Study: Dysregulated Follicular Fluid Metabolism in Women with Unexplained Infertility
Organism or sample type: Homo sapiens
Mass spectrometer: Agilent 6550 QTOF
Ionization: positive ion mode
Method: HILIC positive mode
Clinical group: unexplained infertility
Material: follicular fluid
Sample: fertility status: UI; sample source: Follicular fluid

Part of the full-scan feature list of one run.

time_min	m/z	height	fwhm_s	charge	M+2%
13.29	434.239	1.8e3	297	-	-
13.29	429.118	1.7e3	26	-	-
13.29	454.119	1.7e3	23	-	-
13.29	508.239	1.7e3	44	-	-
13.29	497.255	1.7e3	66	-	-
13.29	187.077	1.6e3	76	-	-
13.29	594.323	1.6e3	26	-	-
13.29	411.108	1.6e3	30	-	-
13.29	404.144	1.5e3	30	-	-
13.29	519.292	1.5e3	29	-	-
13.29	504.244	1.5e3	71	-	-
13.29	422.237	1.4e3	77	-	-
13.29	103.019	1.4e3	39	-	-
13.29	563.281	1.4e3	23	-	-
13.29	467.264	1.3e3	39	-	-
13.29	287.103	1.3e3	61	-	-
13.29	436.222	1.3e3	58	-	-
13.29	533.270	1.2e3	39	-	-
13.29	145.097	1.2e3	40	-	-
13.37	346.140	9.1e3	67	1	-
13.37	262.070	8.9e3	71	1	-
13.37	289.119	8.5e3	645	1	-
13.37	468.245	6.0e3	295	1	-
13.37	361.093	5.8e3	30	1	31
13.37	310.973	5.7e3	40	-	-
13.37	308.161	5.5e3	347	-	-
13.37	411.223	5.1e3	404	-	-
13.37	247.108	4.7e3	174	-	-
13.37	340.188	4.3e3	312	1	-
13.37	496.241	3.9e3	52	-	-
13.37	246.078	3.8e3	71	-	-
13.37	226.108	3.2e3	412	-	-
13.37	309.095	3.1e3	62	-	-
13.37	325.140	2.7e3	59	-	-
13.37	495.264	2.5e3	391	-	-
13.37	510.256	2.4e3	80	-	-
13.37	231.095	2.3e3	30	-	-
13.37	369.210	2.2e3	140	-	-
13.37	293.112	2.1e3	66	-	-
13.37	238.109	2.1e3	287	-	-
13.37	395.195	2.0e3	407	-	-
13.37	465.238	2.0e3	247	-	-
13.37	363.203	1.9e3	326	-	-
13.37	414.881	1.8e3	265	-	-
13.37	194.081	1.8e3	257	-	-
13.37	409.242	1.8e3	235	-	-
13.37	611.281	1.7e3	85	-	-
13.37	145.030	1.6e3	32	-	-
13.37	200.072	1.5e3	53	-	-
13.37	301.119	1.5e3	61	-	-
13.37	141.035	1.5e3	102	-	-
13.37	251.073	1.5e3	71	-	-
13.37	490.229	1.5e3	62	-	-
13.37	525.300	1.5e3	75	-	-
13.37	290.071	1.5e3	230	-	-
13.37	370.188	1.2e3	65	-	-
13.37	383.197	1.1e3	35	-	-
13.43	397.208	9.5e3	394	1	-
13.43	439.218	6.9e3	399	-	-
13.43	132.100	6.4e3	27	-	-
13.43	348.155	6.0e3	510	-	-
13.43	379.198	4.2e3	403	-	-
13.43	244.116	4.0e3	32	-	-
13.43	565.297	3.1e3	247	-	-
13.43	308.129	2.5e3	35	-	-
13.43	432.148	2.2e3	44	-	-
13.43	357.165	1.8e3	335	-	-
13.43	193.052	1.7e3	114	-	-
13.43	547.286	1.7e3	321	-	-
13.43	478.263	1.7e3	326	-	-
13.43	251.033	1.6e3	30	-	-
13.43	396.220	1.6e3	67	-	-
13.43	477.252	1.3e3	318	-	-
13.43	430.931	1.3e3	30	-	-
13.43	334.109	1.2e3	44	-	-
13.43	193.068	1.1e3	26	-	-
13.53	340.121	5.9e3	39	-	-
13.53	353.190	4.4e3	403	-	-
13.53	318.131	4.4e3	62	-	-
13.53	202.080	4.1e3	27	-	-
13.53	246.105	3.3e3	27	-	-
13.53	114.064	2.7e3	30	-	-
13.53	335.120	2.7e3	35	-	-
13.53	508.275	2.1e3	391	-	-
13.53	307.129	2.1e3	287	-	-
13.53	341.135	2.0e3	230	-	-
13.53	192.079	2.0e3	46	-	-
13.53	384.112	2.0e3	117	-	-
13.53	294.149	1.8e3	230	-	-
13.53	339.157	1.7e3	234	-	-
13.53	195.057	1.6e3	236	-	-
13.53	312.162	1.6e3	253	-	-
13.53	271.101	1.5e3	135	-	-
13.53	148.111	1.4e3	270	-	-
13.53	183.111	1.1e3	23	-	-
13.59	188.090	5.2e3	40	-	-
13.59	264.052	3.9e3	31	-	-
13.59	158.116	3.4e3	49	-	-
13.59	303.132	2.7e3	36	-	-
13.59	392.200	2.3e3	407	-	-
13.59	482.805	2.0e3	454	-	-
13.59	185.067	1.1e3	31	-	-
13.68	347.091	8.1e3	21	-	-
13.68	304.148	5.6e3	18	1	-
13.68	136.060	3.0e3	27	-	-
13.68	174.077	1.6e3	94	-	-
13.68	142.085	1.5e3	161	-	-
13.68	377.221	1.5e3	163	-	-
13.74	248.110	8.1e3	27	1	-
13.74	400.141	7.9e3	27	-	-
13.74	162.068	1.9e3	27	-	-
13.74	269.113	1.9e3	184	-	-
13.74	361.103	1.7e3	173	-	-
13.74	496.270	1.2e3	22	-	-
13.82	150.056	4.5e3	22	-	-
13.82	143.116	3.3e3	396	-	-
13.82	222.041	2.0e3	27	-	-
13.82	169.095	1.8e3	518	-	-
13.82	132.063	1.3e3	36	-	-
13.82	160.131	1.2e3	239	-	-
13.82	132.075	1.2e3	71	-	-
13.82	176.960	1.1e3	69	-	-
13.82	172.096	1.1e3	32	-	-
13.89	166.084	5.5e3	47	-	-
13.89	413.138	4.6e3	27	-	-
13.89	294.115	4.4e3	31	-	-
13.89	138.054	2.2e3	259	-	-
13.89	494.795	1.9e3	188	-	-
13.89	151.085	1.7e3	378	-	-
13.89	432.091	1.3e3	36	-	-
13.89	188.070	1.2e3	58	-	-
13.97	341.098	4.9e3	36	-	-
13.97	257.111	3.1e3	50	-	-
13.97	120.080	2.9e3	36	-	-
13.97	201.121	1.5e3	187	-	-
13.97	155.116	1.3e3	93	-	-
13.97	247.163	1.3e3	60	-	-
13.97	314.928	1.2e3	48	-	-
13.97	472.813	1.2e3	41	-	-
13.97	588.764	1.2e3	39	-	-
13.97	156.110	1.1e3	91	-	-
13.97	202.113	1.0e3	39	-	-
13.97	736.715	9.4e2	41	-	-
13.97	463.235	9.3e2	75	-	-
14.04	347.153	8.0e3	23	-	-
14.04	252.106	6.7e3	32	-	-
14.04	218.098	4.9e3	41	-	-
14.04	369.184	3.7e3	412	-	-
14.04	324.157	2.9e3	316	-	-
14.04	550.810	1.0e3	27	-	-
14.13	290.130	4.0e3	22	-	-
14.13	198.076	1.6e3	155	-	-
14.13	692.750	1.5e3	175	-	-
14.13	434.135	1.4e3	57	-	-
14.19	282.062	2.2e3	18	-	-
14.19	355.071	1.8e3	18	-	-
14.19	714.732	1.2e3	164	-	-
14.19	600.786	1.2e3	166	-	-
14.19	108.044	1.1e3	33	-	-
14.19	122.080	9.9e2	32	-	-
14.19	570.452	9.8e2	69	-	-
14.19	227.118	8.8e2	31	-	-
14.28	265.084	3.8e3	26	-	-
14.28	332.092	1.7e3	35	-	-
14.28	104.069	1.6e3	321	-	-
14.28	172.059	1.5e3	39	-	-
14.28	136.072	1.4e3	68	-	-
14.28	614.752	1.4e3	157	-	-
14.33	233.112	3.2e3	26	-	-
14.33	256.080	3.0e3	25	-	-
14.33	192.073	2.0e3	51	-	-
14.33	273.088	2.0e3	165	-	-
14.33	149.068	1.3e3	76	-	-
14.33	670.769	1.2e3	39	-	-
14.33	348.067	9.4e2	29	-	-
14.42	246.094	9.0e3	25	-	-
14.42	228.086	3.0e3	29	-	-
14.42	110.035	2.2e3	177	-	-
14.42	142.049	1.4e3	20	-	-
14.42	361.156	1.3e3	235	-	-
14.42	232.079	1.2e3	29	-	-
14.42	143.062	1.1e3	17	-	-
14.47	208.059	2.9e3	42	-	-
14.47	290.119	1.7e3	322	-	-
14.47	509.274	1.1e3	30	-	-
14.47	243.111	9.7e2	25	-	-
14.47	389.181	8.7e2	28	-	-
14.56	249.105	9.5e3	26	-	-
14.56	202.069	6.9e3	26	-	-
14.56	101.070	4.5e3	26	-	-
14.56	258.106	4.4e3	39	-	-
14.56	168.064	3.6e3	26	-	-
14.56	412.224	1.4e3	321	-	-
14.56	129.064	1.2e3	25	-	-
14.56	306.144	1.2e3	46	-	-
14.56	196.059	1.1e3	40	-	-
14.61	298.098	9.0e3	26	-	-
14.61	286.129	4.8e3	399	-	-
14.61	242.064	4.1e3	26	-	-
14.61	241.079	3.9e3	26	-	-
14.61	320.080	3.8e3	22	-	-
14.61	305.143	3.2e3	22	-	-
14.61	397.142	3.1e3	102	-	-
14.61	157.060	2.2e3	26	-	-
14.61	173.090	1.6e3	69	-	-
14.68	448.256	2.0e3	326	-	-
14.68	327.172	1.8e3	85	-	-
14.68	291.067	1.7e3	86	-	-
14.68	436.253	1.3e3	244	-	-
14.68	410.209	1.3e3	51	-	-
14.68	422.236	1.3e3	26	-	-
14.68	248.109	1.2e3	53	-	-
14.68	522.257	1.1e3	34	-	-
14.68	563.281	9.9e2	47	-	-
14.68	438.269	9.4e2	31	-	-
14.74	381.958	3.6e3	29	-	-
14.74	305.963	2.7e3	26	-	-
14.74	403.939	2.4e3	26	-	-
14.74	440.236	2.1e3	120	-	-
14.74	283.982	2.0e3	22	-	-
14.74	369.211	1.9e3	158	-	-
14.74	338.081	1.9e3	20	-	-
14.74	521.271	1.4e3	66	-	-
14.74	248.093	1.4e3	26	-	-
14.74	525.301	1.3e3	94	-	-
14.74	192.023	1.2e3	17	-	-
14.74	314.080	1.0e3	25	-	-
14.74	459.179	1.0e3	47	-	-
14.74	590.421	9.8e2	96	-	-
14.84	131.032	3.5e3	27	-	-
14.84	306.115	3.0e3	49	-	-
14.84	460.823	1.9e3	321	-	-
14.84	451.252	1.7e3	156	-	-
14.84	358.872	1.6e3	292	-	-
14.84	501.915	1.6e3	22	-	-
14.84	465.244	1.5e3	35	-	-
14.84	504.244	1.3e3	117	-	-
14.84	410.218	1.2e3	40	-	-
14.90	381.148	4.0e3	36	-	-
14.90	324.126	2.8e3	48	-	-
14.90	327.155	2.1e3	85	-	-
14.90	107.048	1.5e3	111	-	-
14.90	370.186	1.4e3	142	-	-
14.90	174.075	1.3e3	53	-	-
14.90	497.257	1.3e3	60	-	-
14.90	293.044	1.1e3	52	-	-
14.90	242.124	1.1e3	91	-	-
14.90	335.097	1.1e3	101	-	-
14.90	466.232	1.1e3	68	-	-
14.90	441.234	9.1e2	26	-	-
14.98	402.150	1.9e3	39	-	-
14.98	438.842	1.4e3	309	-	-
14.98	268.101	1.3e3	70	-	-
14.98	635.135	1.3e3	173	-	-
14.98	380.252	9.7e2	43	-	-
15.04	420.159	3.0e3	30	-	-
15.04	100.081	2.7e3	207	-	-
15.04	422.238	1.2e3	82	-	-
15.04	518.785	8.8e2	50	-	-
15.04	608.336	8.4e2	47	-	-
15.13	267.125	1.7e3	95	-	-
15.13	146.080	1.4e3	99	-	-
15.13	108.079	1.4e3	317	-	-
15.13	377.221	1.3e3	148	-	-
15.19	188.054	5.0e3	27	-	-
15.19	262.101	4.9e3	26	-	-
15.19	106.049	3.4e3	27	-	-
15.19	142.048	3.1e3	27	-	-
15.19	133.060	1.8e3	24	-	-
15.19	172.058	1.4e3	53	-	-
15.19	378.166	1.2e3	74	-	-
15.19	500.806	8.8e2	32	-	-
15.28	222.110	8.6e3	35	1	-
15.28	112.046	5.6e3	386	-	-
15.28	226.078	2.2e3	21	-	-
15.28	306.046	1.9e3	30	-	-
15.28	171.074	1.2e3	49	-	-
15.28	216.085	1.2e3	77	-	-
15.28	467.259	9.1e2	35	-	-
15.34	266.119	7.0e3	46	-	-
15.34	323.107	5.2e3	36	-	-
15.34	152.069	3.2e3	444	-	-
15.34	460.105	1.8e3	36	-	-
15.34	403.080	1.5e3	21	-	-
15.34	336.891	1.3e3	88	-	-
15.34	180.074	1.2e3	51	-	-
15.34	200.071	1.1e3	79	-	-
15.34	183.110	1.1e3	101	-	-
15.34	263.077	9.9e2	32	-	-
15.34	261.057	9.7e2	36	-	-
15.34	317.190	9.3e2	40	-	-
15.43	145.059	1.7e3	21	-	-
15.43	340.121	1.4e3	26	-	-
15.43	472.813	1.2e3	55	-	-
15.43	162.059	1.1e3	91	-	-
15.43	275.275	8.8e2	32	-	-
15.49	306.091	5.0e3	45	-	-
15.49	296.130	2.1e3	81	-	-
15.49	192.074	2.1e3	73	-	-
15.49	440.247	1.8e3	27	-	-
15.49	288.080	1.8e3	36	-	-
15.49	326.110	1.5e3	24	-	-
15.49	301.137	1.2e3	69	-	-
15.49	588.764	9.8e2	82	-	-
15.57	278.085	7.1e3	42	-	-
15.57	260.073	2.3e3	33	-	-
15.57	176.101	2.1e3	39	-	-
15.57	279.093	1.2e3	37	-	-
15.57	550.812	1.1e3	82	-	-
15.57	331.148	1.0e3	61	-	-
15.57	614.156	9.7e2	74	-	-
15.63	440.219	1.5e3	27	-	-
15.63	176.960	1.4e3	83	-	-
15.63	234.905	1.3e3	83	-	-
15.63	300.109	1.2e3	28	-	-
15.63	305.114	1.2e3	166	-	-
15.63	120.079	1.1e3	37	-	-
15.63	185.064	1.1e3	32	-	-
15.63	376.225	1.1e3	60	-	-
15.63	141.064	1.0e3	47	-	-
15.63	389.181	9.8e2	36	-	-
15.73	318.127	2.6e3	95	-	-
15.73	348.192	1.6e3	346	-	-
15.73	374.946	1.6e3	86	-	-
15.73	173.090	1.0e3	42	-	-
15.73	533.271	9.9e2	55	-	-
15.73	377.185	9.4e2	63	-	-
15.80	308.088	7.7e3	95	-	-
15.80	367.135	2.7e3	43	-	-
15.80	127.071	1.8e3	226	-	-
15.80	363.172	1.5e3	222	-	-
15.80	519.292	1.3e3	156	-	-
15.80	310.181	1.3e3	56	-	-
15.80	293.185	1.2e3	137	-	-
15.80	203.081	1.0e3	42	-	-
15.80	566.781	1.0e3	38	-	-
15.80	463.240	1.0e3	31	-	-
15.80	424.818	8.1e2	46	-	-
15.89	136.073	1.7e3	68	-	-
15.89	414.881	1.3e3	82	-	-
15.89	132.064	1.2e3	47	-	-
15.89	287.104	1.2e3	56	-	-
15.89	275.032	1.2e3	96	-	-
15.89	100.038	1.1e3	46	-	-
15.89	708.723	1.1e3	43	-	-
15.89	490.229	1.1e3	125	-	-
15.89	101.070	9.7e2	42	-	-
15.89	120.089	9.3e2	33	-	-
15.95	156.074	4.5e3	122	-	-
15.95	613.154	3.7e3	339	-	-
15.95	182.080	2.7e3	38	-	-
15.95	347.140	1.4e3	122	-	-
15.95	248.109	1.3e3	33	-	-
15.95	474.233	1.3e3	313	-	-
15.95	127.048	1.2e3	46	-	-
15.95	292.060	1.1e3	37	-	-
15.95	427.219	1.0e3	37	-	-
16.04	230.100	3.3e3	46	-	-
16.04	135.048	1.9e3	110	-	-
16.04	155.116	1.3e3	56	-	-
16.11	245.113	4.5e3	19	-	-
16.11	124.038	4.3e3	362	-	-
16.11	408.198	1.7e3	50	-	-
16.11	307.083	1.5e3	170	-	-
16.11	462.268	1.2e3	208	-	-
16.11	160.132	1.2e3	27	-	-
16.11	287.131	1.0e3	70	-	-
16.20	134.043	7.1e3	37	-	-
16.20	440.240	2.1e3	33	-	-
16.20	206.066	1.5e3	73	-	-
16.20	115.086	1.4e3	86	-	-
16.20	116.032	1.4e3	23	-	-
16.20	436.224	1.2e3	47	-	-
16.20	210.110	1.2e3	129	-	-
16.20	370.193	1.1e3	88	-	-
16.20	500.806	9.1e2	41	-	-
16.26	178.060	3.1e3	104	-	-
16.26	296.112	2.2e3	41	-	-
16.26	131.161	1.6e3	392	-	-
16.26	187.075	1.2e3	86	-	-
16.26	251.033	1.2e3	37	-	-
16.35	119.088	5.9e3	565	-	-
16.35	409.242	1.6e3	96	-	-
16.35	225.132	1.3e3	148	-	-
16.35	141.035	1.2e3	95	-	-
16.35	188.069	9.7e2	32	-	-
16.42	138.126	3.9e3	350	-	-
16.42	245.126	2.7e3	47	-	-
16.42	349.000	1.7e3	358	-	-
16.42	231.079	1.3e3	79	-	-
16.42	139.123	1.2e3	18	-	-
16.50	380.855	4.6e3	214	-	-
16.50	605.244	4.1e3	38	-	-
16.50	590.422	2.3e3	34	-	-
16.50	634.446	2.0e3	39	-	-
16.50	658.504	2.0e3	30	-	-
16.50	625.269	1.9e3	28	-	-
16.50	245.094	1.9e3	68	-	-
16.50	546.395	1.7e3	36	-	-
16.50	678.473	1.6e3	58	-	-
